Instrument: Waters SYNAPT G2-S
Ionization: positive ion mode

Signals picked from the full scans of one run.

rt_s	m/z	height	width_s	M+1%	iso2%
550	644.404	2.0e3	9	56	-
550	652.946	1.6e3	7	71	-
550	671.924	1.6e3	7	63	-
550	674.958	1.4e3	8	79	-
550	727.498	1.3e3	10	89	-
550	706.485	9.6e2	7	-	-
550	622.418	9.5e2	9	-	-
550	693.937	9.2e2	8	65	-
550	688.426	9.2e2	9	76	-
550	644.431	8.8e2	8	-	-
550	710.439	7.5e2	6	63	-
550	439.276	7.4e2	7	-	-
550	397.162	7.1e2	7	-	-
550	855.562	6.5e2	7	-	-
550	653.391	5.3e2	7	-	-
550	239.092	5.2e2	9	-	-
550	522.010	3.6e2	9	-	-
550	732.451	3.3e2	9	-	-
550	175.133	3.0e2	11	-	-
551	622.389	2.2e3	9	67	-
551	806.582	1.3e3	8	48	-
551	674.401	7.5e2	12	88	-
551	767.510	6.5e2	12	-	-
551	619.384	6.2e2	7	-	-
551	633.912	4.7e2	9	-	-
551	450.302	4.0e2	9	-	-
552	289.153	2.0e3	4	-	-
552	608.920	1.6e3	10	85	-
552	666.414	1.2e3	9	81	-
552	652.388	1.1e3	8	58	-
552	811.535	8.0e2	9	-	-
552	767.517	7.1e2	5	-	-
552	641.396	7.0e2	8	-	-
552	655.424	6.9e2	12	-	-
553	332.331	2.8e3	3	-	-
553	600.377	2.0e3	10	71	-
553	564.893	1.8e3	10	91	-
553	627.898	1.6e3	10	71	-
553	649.910	1.3e3	10	88	-
553	589.382	1.2e3	4	54	-
